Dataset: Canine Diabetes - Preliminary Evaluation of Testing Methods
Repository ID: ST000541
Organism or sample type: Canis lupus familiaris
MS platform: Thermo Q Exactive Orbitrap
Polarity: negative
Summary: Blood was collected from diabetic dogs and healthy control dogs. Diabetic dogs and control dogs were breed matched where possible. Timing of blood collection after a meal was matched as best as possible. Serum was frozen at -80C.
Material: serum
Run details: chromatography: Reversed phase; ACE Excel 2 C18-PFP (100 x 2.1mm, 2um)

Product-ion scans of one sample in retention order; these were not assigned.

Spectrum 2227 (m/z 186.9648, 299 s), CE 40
major (25-100%) at m/z 88.988.
minor (0-25%) at m/z 60.992, 142.929, 70.911.

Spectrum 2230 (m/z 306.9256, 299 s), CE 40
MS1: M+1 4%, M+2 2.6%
major (25-100%) at m/z 144.946, 90.971.
minor (0-25%) at m/z 216.931.

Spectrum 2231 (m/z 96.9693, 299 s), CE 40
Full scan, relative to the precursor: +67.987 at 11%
major (25-100%) at m/z 78.959.
minor (0-25%) at m/z 96.969.

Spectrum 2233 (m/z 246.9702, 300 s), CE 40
major (25-100%) at m/z 116.983, 138.965.
minor (0-25%) at m/z 128.968, 223.901, 208.018, 174.895.

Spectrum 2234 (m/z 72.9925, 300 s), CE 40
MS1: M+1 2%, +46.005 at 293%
major (25-100%) at m/z 72.993.
minor (0-25%) at m/z 69.320, 69.990, 63.288.

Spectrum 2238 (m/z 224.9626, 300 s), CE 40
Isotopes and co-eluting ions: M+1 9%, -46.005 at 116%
major (25-100%) at m/z 88.988, 84.990.
minor (0-25%) at m/z 203.246, 114.952.

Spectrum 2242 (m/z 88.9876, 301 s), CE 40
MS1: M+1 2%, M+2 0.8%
major (25-100%) at m/z 60.992, 88.988.

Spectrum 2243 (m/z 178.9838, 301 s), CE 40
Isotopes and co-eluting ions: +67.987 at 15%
major (25-100%) at m/z 88.988, 60.993.
minor (0-25%) at m/z 134.968, 96.989, 90.998, 122.960, 134.988, 90.978.

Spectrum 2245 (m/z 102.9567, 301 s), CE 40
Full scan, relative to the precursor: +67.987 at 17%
major (25-100%) at m/z 59.013.
minor (0-25%) at m/z 57.034, 74.970, 75.045, 62.906, 61.999.

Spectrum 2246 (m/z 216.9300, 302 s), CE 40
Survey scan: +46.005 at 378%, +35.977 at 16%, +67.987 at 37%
major (25-100%) at m/z 144.946, 90.971.
minor (0-25%) at m/z 88.988, 77.689, 126.329, 52.761, 67.330, 72.380, 83.517, 57.189, 78.821, 53.368.

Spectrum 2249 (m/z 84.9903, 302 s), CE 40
major (25-100%) at m/z 57.993.

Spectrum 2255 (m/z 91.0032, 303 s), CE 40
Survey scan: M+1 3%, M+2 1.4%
major (25-100%) at m/z 62.997, 60.993, 61.996, 72.993.

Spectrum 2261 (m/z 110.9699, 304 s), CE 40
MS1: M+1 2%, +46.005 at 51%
major (25-100%) at m/z 110.970, 100.449, 87.559, 67.533, 99.665, 87.222, 108.568, 106.007, 50.825.

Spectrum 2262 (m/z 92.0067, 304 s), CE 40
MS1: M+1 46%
major (25-100%) at m/z 62.997, 65.014, 60.992, 72.993.

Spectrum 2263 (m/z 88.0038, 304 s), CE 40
major (25-100%) at m/z 60.992.
minor (0-25%) at m/z 71.934, 75.005, 61.885.

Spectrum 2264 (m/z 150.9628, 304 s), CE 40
major (25-100%) at m/z 96.989, 150.963.
minor (0-25%) at m/z 106.973, 77.791.

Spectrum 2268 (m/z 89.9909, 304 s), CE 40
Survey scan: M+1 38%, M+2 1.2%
major (25-100%) at m/z 60.992.
minor (0-25%) at m/z 89.991, 61.996.

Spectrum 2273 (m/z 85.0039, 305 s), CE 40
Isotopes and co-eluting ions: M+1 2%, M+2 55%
major (25-100%) at m/z 85.004.
minor (0-25%) at m/z 57.993.

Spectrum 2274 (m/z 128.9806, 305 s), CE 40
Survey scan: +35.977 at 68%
major (25-100%) at m/z 110.970, 88.988, 60.993.
minor (0-25%) at m/z 103.604, 67.156, 88.616.

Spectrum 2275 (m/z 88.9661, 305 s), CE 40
major (25-100%) at m/z 60.992.

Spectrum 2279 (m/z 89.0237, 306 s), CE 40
major (25-100%) at m/z 60.992.

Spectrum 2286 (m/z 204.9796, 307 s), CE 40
major (25-100%) at m/z 88.988.
minor (0-25%) at m/z 132.995, 61.010, 60.993, 114.984, 70.101, 177.981.

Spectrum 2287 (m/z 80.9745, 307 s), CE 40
major (25-100%) at m/z 67.785.

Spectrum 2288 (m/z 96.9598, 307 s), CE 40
major (25-100%) at m/z 78.959, 96.960.

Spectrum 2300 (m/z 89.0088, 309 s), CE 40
major (25-100%) at m/z 60.992.

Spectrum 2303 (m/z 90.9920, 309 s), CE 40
major (25-100%) at m/z 62.997, 90.992, 60.992, 61.996.
minor (0-25%) at m/z 72.993.

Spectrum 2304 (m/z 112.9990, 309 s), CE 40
major (25-100%) at m/z 68.995.

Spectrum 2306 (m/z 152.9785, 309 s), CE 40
major (25-100%) at m/z 108.989, 64.998.
minor (0-25%) at m/z 96.960, 98.984, 112.075.

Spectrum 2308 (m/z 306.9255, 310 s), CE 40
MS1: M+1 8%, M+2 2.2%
major (25-100%) at m/z 144.946, 90.971.
minor (0-25%) at m/z 216.931.

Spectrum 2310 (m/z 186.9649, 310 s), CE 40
major (25-100%) at m/z 88.988, 60.993.
minor (0-25%) at m/z 115.578, 110.873, 115.199, 55.510.

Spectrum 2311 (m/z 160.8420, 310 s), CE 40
major (25-100%) at m/z 160.842, 103.920.
minor (0-25%) at m/z 73.029, 83.014.

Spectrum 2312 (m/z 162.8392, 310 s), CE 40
major (25-100%) at m/z 162.839, 118.993.
minor (0-25%) at m/z 72.993, 108.938, 101.925, 59.013, 57.081, 53.973.

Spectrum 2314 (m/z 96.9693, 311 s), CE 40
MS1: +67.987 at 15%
major (25-100%) at m/z 78.959.
minor (0-25%) at m/z 96.969.

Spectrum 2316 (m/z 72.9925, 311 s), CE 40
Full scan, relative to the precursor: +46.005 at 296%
major (25-100%) at m/z 72.993.

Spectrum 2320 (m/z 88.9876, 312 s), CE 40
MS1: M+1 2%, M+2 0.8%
major (25-100%) at m/z 60.992, 88.988.

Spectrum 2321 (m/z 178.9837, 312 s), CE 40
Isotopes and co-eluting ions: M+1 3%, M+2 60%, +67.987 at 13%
major (25-100%) at m/z 88.988, 60.993.
minor (0-25%) at m/z 134.968, 134.988, 90.998, 96.989, 90.978.

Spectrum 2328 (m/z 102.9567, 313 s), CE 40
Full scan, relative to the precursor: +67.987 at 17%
major (25-100%) at m/z 59.013.
minor (0-25%) at m/z 66.332, 54.349, 56.451, 60.873.

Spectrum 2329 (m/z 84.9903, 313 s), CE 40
major (25-100%) at m/z 57.993.

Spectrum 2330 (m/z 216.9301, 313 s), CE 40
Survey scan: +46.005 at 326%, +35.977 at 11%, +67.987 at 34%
major (25-100%) at m/z 144.946, 90.971.
minor (0-25%) at m/z 88.988, 175.012, 124.035, 103.036.

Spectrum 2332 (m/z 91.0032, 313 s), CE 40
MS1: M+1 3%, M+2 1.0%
major (25-100%) at m/z 62.997, 60.992, 61.996.
minor (0-25%) at m/z 72.993.

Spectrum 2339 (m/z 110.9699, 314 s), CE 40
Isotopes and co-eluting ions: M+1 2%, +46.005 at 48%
major (25-100%) at m/z 110.970, 91.271, 62.515, 58.732.

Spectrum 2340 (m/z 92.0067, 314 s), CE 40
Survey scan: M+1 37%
major (25-100%) at m/z 62.997, 65.014.
minor (0-25%) at m/z 72.993, 60.992.

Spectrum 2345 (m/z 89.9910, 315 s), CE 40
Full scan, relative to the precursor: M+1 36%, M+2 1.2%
major (25-100%) at m/z 60.992.
minor (0-25%) at m/z 89.991, 61.996.

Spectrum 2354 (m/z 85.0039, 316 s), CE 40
major (25-100%) at m/z 85.004.
minor (0-25%) at m/z 57.993, 80.050.

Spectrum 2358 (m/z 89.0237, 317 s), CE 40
major (25-100%) at m/z 60.992.

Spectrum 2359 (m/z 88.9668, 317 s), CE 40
major (25-100%) at m/z 60.992.

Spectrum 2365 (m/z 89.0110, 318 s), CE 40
major (25-100%) at m/z 60.992.

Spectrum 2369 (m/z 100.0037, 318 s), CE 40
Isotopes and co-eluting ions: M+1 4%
major (25-100%) at m/z 72.993.
minor (0-25%) at m/z 100.004.

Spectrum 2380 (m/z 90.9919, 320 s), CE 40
major (25-100%) at m/z 60.993, 90.992, 62.997, 61.996.
minor (0-25%) at m/z 72.993.

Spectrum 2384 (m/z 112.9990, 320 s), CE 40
major (25-100%) at m/z 68.995.

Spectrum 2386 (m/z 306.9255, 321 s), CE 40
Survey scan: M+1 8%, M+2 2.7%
major (25-100%) at m/z 144.946, 90.971.
minor (0-25%) at m/z 216.931.

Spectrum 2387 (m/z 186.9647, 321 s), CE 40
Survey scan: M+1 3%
major (25-100%) at m/z 88.988.
minor (0-25%) at m/z 60.992, 132.917, 79.957.

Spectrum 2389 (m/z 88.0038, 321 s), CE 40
major (25-100%) at m/z 60.992.
minor (0-25%) at m/z 50.340, 61.392.

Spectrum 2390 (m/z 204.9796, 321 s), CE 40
major (25-100%) at m/z 88.988.
minor (0-25%) at m/z 61.010, 60.993, 132.996, 114.984, 116.978, 60.958, 89.016, 57.936.

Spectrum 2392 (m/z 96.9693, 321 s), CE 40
major (25-100%) at m/z 78.959.
minor (0-25%) at m/z 96.969.

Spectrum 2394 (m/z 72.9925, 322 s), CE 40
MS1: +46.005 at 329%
major (25-100%) at m/z 72.993.
minor (0-25%) at m/z 55.485, 55.419, 52.953.

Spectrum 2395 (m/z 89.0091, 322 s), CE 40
major (25-100%) at m/z 60.992.

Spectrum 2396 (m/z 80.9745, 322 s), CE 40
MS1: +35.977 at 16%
major (25-100%) at m/z 78.787.

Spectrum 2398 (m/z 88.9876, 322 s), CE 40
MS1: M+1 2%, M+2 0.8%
major (25-100%) at m/z 60.992, 88.988.

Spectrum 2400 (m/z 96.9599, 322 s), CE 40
major (25-100%) at m/z 78.959, 96.960.

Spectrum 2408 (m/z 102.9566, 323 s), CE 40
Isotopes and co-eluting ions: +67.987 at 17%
major (25-100%) at m/z 59.013.
minor (0-25%) at m/z 57.034, 78.925, 59.472, 96.316, 94.670.

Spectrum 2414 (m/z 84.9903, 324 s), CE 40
major (25-100%) at m/z 57.993.
minor (0-25%) at m/z 60.027.

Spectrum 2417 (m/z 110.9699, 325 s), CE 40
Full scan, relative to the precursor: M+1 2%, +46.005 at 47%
major (25-100%) at m/z 110.970, 66.472.

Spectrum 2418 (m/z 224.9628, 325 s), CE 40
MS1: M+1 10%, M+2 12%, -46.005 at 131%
major (25-100%) at m/z 88.988.
minor (0-25%) at m/z 84.990, 140.603, 70.703, 95.580, 78.605.

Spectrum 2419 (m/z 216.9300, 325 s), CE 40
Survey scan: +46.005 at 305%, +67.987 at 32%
major (25-100%) at m/z 144.945, 90.971.
minor (0-25%) at m/z 88.988, 162.142.

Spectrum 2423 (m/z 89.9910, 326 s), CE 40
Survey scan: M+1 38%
major (25-100%) at m/z 60.992.
minor (0-25%) at m/z 89.991, 61.996.

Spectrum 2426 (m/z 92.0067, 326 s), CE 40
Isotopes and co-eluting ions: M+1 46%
major (25-100%) at m/z 62.997, 65.014, 60.992.
minor (0-25%) at m/z 72.993, 69.082.

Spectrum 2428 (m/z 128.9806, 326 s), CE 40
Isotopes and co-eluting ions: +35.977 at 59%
major (25-100%) at m/z 88.988, 110.970.
minor (0-25%) at m/z 60.992, 52.869, 55.323, 55.741.

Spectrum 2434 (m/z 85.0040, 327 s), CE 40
major (25-100%) at m/z 85.004.
minor (0-25%) at m/z 57.993, 75.036.

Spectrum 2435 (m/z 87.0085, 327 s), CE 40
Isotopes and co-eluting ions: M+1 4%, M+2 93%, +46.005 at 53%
major (25-100%) at m/z 87.008.
minor (0-25%) at m/z 50.295, 59.013, 68.867, 56.502.

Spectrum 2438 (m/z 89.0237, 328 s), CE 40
major (25-100%) at m/z 60.992.

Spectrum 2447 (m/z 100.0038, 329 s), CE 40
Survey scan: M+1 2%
major (25-100%) at m/z 72.993.
minor (0-25%) at m/z 100.004.

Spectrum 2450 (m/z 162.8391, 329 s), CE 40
major (25-100%) at m/z 162.839, 118.993, 72.992.
minor (0-25%) at m/z 100.988, 108.937, 159.880.

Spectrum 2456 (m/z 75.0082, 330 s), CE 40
major (25-100%) at m/z 75.008.
minor (0-25%) at m/z 68.524, 67.191, 50.070.

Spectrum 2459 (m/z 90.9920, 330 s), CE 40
major (25-100%) at m/z 62.997, 60.993, 90.992, 61.996, 72.993.
minor (0-25%) at m/z 56.926, 56.024.

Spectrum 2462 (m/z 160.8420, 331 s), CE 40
major (25-100%) at m/z 160.842.
minor (0-25%) at m/z 83.014, 106.944, 73.029, 103.920, 59.025.

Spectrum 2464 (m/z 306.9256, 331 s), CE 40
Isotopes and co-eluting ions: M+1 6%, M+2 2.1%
major (25-100%) at m/z 144.946, 90.971.
minor (0-25%) at m/z 216.931.

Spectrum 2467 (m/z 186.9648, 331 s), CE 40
major (25-100%) at m/z 88.988.
minor (0-25%) at m/z 60.992, 132.917, 75.086, 56.012.

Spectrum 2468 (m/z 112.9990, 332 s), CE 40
major (25-100%) at m/z 68.995.

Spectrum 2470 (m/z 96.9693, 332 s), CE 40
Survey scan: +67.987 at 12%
major (25-100%) at m/z 78.959.
minor (0-25%) at m/z 96.969.

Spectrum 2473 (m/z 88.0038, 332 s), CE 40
major (25-100%) at m/z 60.993.
minor (0-25%) at m/z 79.606, 53.306, 77.966, 69.683.

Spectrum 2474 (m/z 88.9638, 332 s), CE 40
major (25-100%) at m/z 60.992.

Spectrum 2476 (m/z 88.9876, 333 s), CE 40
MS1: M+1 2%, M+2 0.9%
major (25-100%) at m/z 60.992, 88.988.

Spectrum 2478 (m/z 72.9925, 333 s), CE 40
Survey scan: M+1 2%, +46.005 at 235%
major (25-100%) at m/z 72.993.
minor (0-25%) at m/z 50.523, 60.534, 71.398, 64.962.

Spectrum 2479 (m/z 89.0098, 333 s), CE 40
major (25-100%) at m/z 60.992.

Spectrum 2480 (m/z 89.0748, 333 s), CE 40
major (25-100%) at m/z 60.992.

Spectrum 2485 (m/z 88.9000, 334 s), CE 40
major (25-100%) at m/z 60.992.

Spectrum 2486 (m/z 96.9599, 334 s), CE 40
major (25-100%) at m/z 78.959, 96.960.

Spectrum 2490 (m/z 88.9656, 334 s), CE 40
major (25-100%) at m/z 60.992.

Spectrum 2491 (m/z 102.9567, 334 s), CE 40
major (25-100%) at m/z 59.013.
minor (0-25%) at m/z 57.260, 51.511, 68.563.

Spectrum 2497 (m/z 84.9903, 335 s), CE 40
major (25-100%) at m/z 57.993.
minor (0-25%) at m/z 72.911.
